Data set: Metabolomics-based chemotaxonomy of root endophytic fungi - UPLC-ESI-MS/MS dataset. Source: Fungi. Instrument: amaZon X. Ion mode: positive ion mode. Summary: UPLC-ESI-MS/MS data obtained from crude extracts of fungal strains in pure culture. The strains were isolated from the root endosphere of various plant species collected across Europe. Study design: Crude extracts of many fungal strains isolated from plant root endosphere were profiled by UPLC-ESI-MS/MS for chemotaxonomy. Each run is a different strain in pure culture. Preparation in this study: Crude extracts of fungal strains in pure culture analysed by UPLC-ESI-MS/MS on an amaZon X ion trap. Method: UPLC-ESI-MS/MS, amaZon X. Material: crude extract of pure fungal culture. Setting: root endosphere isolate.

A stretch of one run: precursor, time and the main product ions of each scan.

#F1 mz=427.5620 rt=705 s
[410.4088,0.24],[409.3305,0.46],[315.1888,0.58],[314.2735,1.00],[313.2647,0.23],[309.2832,0.20],[287.1930,0.23],[273.1081,0.33],[269.1766,0.21],[201.1056,0.17],[199.1602,0.22],[187.0849,0.16],[173.1466,0.34],[159.1262,0.37]

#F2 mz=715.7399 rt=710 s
[699.5678,0.05],[698.5711,0.34],[697.4954,1.00],[695.5156,0.08],[451.2709,0.06],[423.2948,0.18],[380.2425,0.05],[379.2642,0.13],[337.2200,0.06],[251.0959,0.10]

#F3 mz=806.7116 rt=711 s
[647.2168,0.05],[646.2493,0.28],[645.2603,1.00],[546.2206,0.11],[545.2202,0.37],[402.1760,0.05],[385.1372,0.20],[384.1442,0.88],[284.1171,0.05],[267.0757,0.04],[266.1078,0.11]

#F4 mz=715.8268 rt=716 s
[713.4831,0.63],[698.5179,0.27],[697.5481,1.00],[696.5593,0.38],[695.5820,0.73],[679.2940,0.08],[636.2885,0.15],[575.4403,0.11],[469.2127,0.10],[468.2074,0.16],[451.2943,0.19],[379.2796,0.14],[337.2820,0.15],[251.1614,0.12]

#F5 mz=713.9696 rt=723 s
[697.5511,0.11],[696.5029,0.36],[695.4912,1.00],[451.2948,0.10],[423.3404,0.08],[419.3188,0.06],[379.2781,0.08],[337.1672,0.06]

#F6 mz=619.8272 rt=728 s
[602.4617,0.49],[601.4540,1.00],[583.4606,0.11],[533.4198,0.07],[397.2844,0.05],[299.2432,0.05],[231.1721,0.05],[217.1877,0.05],[203.1208,0.04]

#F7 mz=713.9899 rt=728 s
[697.5280,0.13],[696.5071,0.41],[695.5377,1.00],[452.2980,0.05],[451.3552,0.12],[423.3483,0.07],[379.2792,0.14],[337.2260,0.07],[293.1724,0.05],[251.1996,0.11]

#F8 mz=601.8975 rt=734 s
[584.4667,0.58],[583.4118,1.00],[519.4005,0.13],[515.4131,0.22],[505.4024,0.14],[461.3883,0.16],[433.3463,0.13],[297.2537,0.13],[271.1518,0.10],[257.1930,0.13],[241.1769,0.11],[229.1555,0.11],[217.1119,0.14],[199.1606,0.12]

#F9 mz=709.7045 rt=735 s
[693.5247,0.05],[692.3973,0.12],[691.4256,0.32],[649.4395,0.10],[648.3917,0.40],[647.4222,1.00],[635.3591,0.07],[629.3883,0.08],[537.3063,0.04]

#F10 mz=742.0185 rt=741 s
[725.4956,0.07],[724.5624,0.54],[723.5508,1.00],[588.3760,0.06],[452.2527,0.07],[451.3972,0.25],[423.2566,0.11],[379.2401,0.25],[337.1962,0.14],[293.2248,0.10],[251.0662,0.07]

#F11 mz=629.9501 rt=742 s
[612.4579,0.34],[611.4520,1.00],[547.3339,0.18],[543.3794,0.21],[519.5171,0.23],[465.4418,0.20],[463.4484,0.27],[433.2467,0.20],[271.2020,0.26],[257.2969,0.19],[245.1633,0.21],[229.1430,0.19],[217.2026,0.16],[187.1107,0.18]

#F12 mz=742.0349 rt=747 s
[725.5002,0.06],[724.5248,0.39],[723.5750,1.00],[451.4026,0.09],[423.2899,0.06],[379.2510,0.15],[337.1815,0.10],[293.2229,0.05],[251.1156,0.06]

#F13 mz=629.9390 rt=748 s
[612.5466,0.30],[611.4804,1.00],[543.4625,0.31],[535.4633,0.13],[533.4592,0.14],[489.4121,0.19],[463.3773,0.18],[325.3553,0.12],[297.2557,0.13],[283.2478,0.12],[271.1567,0.12],[257.1571,0.21],[203.1779,0.11],[189.1413,0.12]

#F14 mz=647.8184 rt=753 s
[631.4581,0.04],[630.4745,0.41],[629.5114,1.00],[628.5173,0.15],[627.4883,0.30],[554.2705,0.08],[489.4048,0.06]

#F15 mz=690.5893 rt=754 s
[682.2880,0.09],[578.2787,0.25],[577.2932,1.00],[546.6987,0.10],[546.1807,0.19],[524.1536,0.12],[477.2165,0.09],[464.2971,0.10],[463.2238,0.25],[365.1919,0.11],[364.2187,0.43],[351.1136,0.10],[350.1807,0.66],[232.0908,0.15]

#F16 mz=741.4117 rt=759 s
[739.4967,0.19],[725.5702,1.00],[724.5914,0.17],[723.5865,0.24],[722.5371,0.43],[721.5170,0.76],[709.5286,0.15],[451.3338,0.15],[423.2474,0.17],[419.2550,0.06],[379.2350,0.22],[337.2008,0.15],[293.1472,0.10],[251.1409,0.19]

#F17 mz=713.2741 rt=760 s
[697.5062,0.11],[696.5205,0.52],[695.5117,1.00],[694.4838,0.09],[693.5038,0.16],[688.3087,0.08],[687.7703,0.13],[687.2840,0.38],[686.7466,0.23],[668.4299,0.10],[451.2584,0.13],[423.3224,0.08],[379.2874,0.11],[337.1910,0.13]

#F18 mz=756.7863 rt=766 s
[739.4173,0.41],[738.4609,0.84],[690.2920,0.22],[636.2867,0.20],[555.2809,0.43],[538.2603,0.19],[537.2466,0.35],[519.1742,0.19],[468.2666,1.00],[450.3024,0.30],[400.2535,0.26],[399.2102,0.35],[340.1433,0.26],[227.1580,0.19]

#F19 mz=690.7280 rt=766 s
[682.7624,0.52],[682.2944,0.78],[681.7766,0.58],[681.2971,0.79],[680.7775,0.20],[680.2842,0.46],[576.6810,0.21],[575.6926,0.61],[548.1929,0.27],[547.1967,0.69],[546.6830,0.37],[546.1871,1.00],[524.1041,0.24],[483.2438,0.26]

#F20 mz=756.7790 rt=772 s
[739.4238,0.36],[738.4100,0.58],[654.3101,0.21],[637.3003,0.16],[636.3347,0.44],[555.2748,0.33],[537.2078,0.53],[469.2683,0.18],[468.2411,1.00],[450.2388,0.33],[400.2777,0.17],[399.2526,0.42],[340.2001,0.33],[280.1590,0.18]

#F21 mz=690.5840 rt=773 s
[682.8023,0.42],[682.2963,0.75],[681.8044,0.82],[681.2963,1.00],[680.3095,0.64],[679.8054,0.76],[679.3265,0.78],[670.3413,0.38],[658.3350,0.41],[576.2144,0.35],[575.6709,0.44],[547.1981,0.55],[546.1907,0.65],[524.2040,0.46]

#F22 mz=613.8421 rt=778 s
[558.4395,0.38],[531.4064,1.00],[517.4973,0.87],[503.3811,0.53],[489.4072,0.58],[449.4000,0.49],[421.3527,0.52],[395.3353,0.48],[381.3646,0.35],[299.2714,0.35],[285.2361,0.38],[257.2263,0.62],[231.1644,0.60],[217.1999,0.36]

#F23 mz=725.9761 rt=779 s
[709.5950,0.10],[708.5474,0.28],[707.5703,1.00],[407.3537,0.04],[321.2058,0.06]

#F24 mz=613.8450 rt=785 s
[543.3037,0.50],[531.4294,1.00],[519.4161,0.40],[517.3746,0.66],[503.4256,0.74],[489.4030,0.93],[475.3153,0.39],[435.3574,0.47],[423.4121,0.42],[421.3302,0.75],[367.2595,0.37],[231.0398,0.38],[217.1986,0.40],[215.1890,0.46]

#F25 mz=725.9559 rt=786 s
[711.3149,0.13],[709.4789,0.18],[708.5380,0.66],[707.5657,1.00],[706.6357,0.06],[705.5195,0.09],[704.7096,0.06],[696.6434,0.06],[694.2510,0.11],[693.8265,0.19],[689.6788,0.07],[639.4199,0.09],[435.2490,0.12],[321.0994,0.06]

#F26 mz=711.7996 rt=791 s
[703.7668,0.17],[703.3012,0.18],[702.7704,0.22],[548.2299,0.09],[547.7147,0.19],[547.2150,0.54],[546.7303,0.45],[546.2150,1.00],[533.2263,0.11],[532.2343,0.19],[524.1930,0.12],[491.2605,0.08],[490.7519,0.10],[483.2307,0.20]

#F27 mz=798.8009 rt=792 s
[739.3625,0.24],[738.4116,0.50],[636.4205,0.33],[572.2228,0.18],[537.2626,0.20],[468.2323,1.00],[459.1414,0.26],[450.2030,0.39],[441.2614,0.18],[364.1780,0.18],[340.1463,0.24],[313.1281,0.27],[280.1238,0.23],[279.1050,0.23]

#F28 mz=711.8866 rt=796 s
[703.2836,0.10],[702.7786,0.18],[702.3112,0.12],[695.4750,0.20],[694.5125,0.37],[693.5040,1.00],[548.2360,0.10],[547.7133,0.13],[547.1990,0.48],[546.6919,0.45],[546.2188,0.95],[532.2159,0.13],[524.1643,0.10],[483.2210,0.20]

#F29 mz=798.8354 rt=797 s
[781.4534,0.29],[780.6086,0.21],[779.6228,0.39],[739.4229,0.33],[738.4236,0.52],[721.3698,0.33],[636.3018,0.32],[572.2646,0.27],[537.2320,0.35],[469.1583,0.30],[468.2265,1.00],[450.2609,0.36],[441.1728,0.26],[340.1246,0.33]

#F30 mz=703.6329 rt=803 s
[695.7826,0.18],[695.2888,0.15],[694.7799,0.15],[693.3071,0.11],[620.3234,0.14],[560.2079,0.10],[539.7198,0.18],[539.2043,0.50],[538.7275,0.38],[538.2333,1.00],[525.1991,0.14],[524.2312,0.30],[467.3065,0.18],[368.2225,0.14]
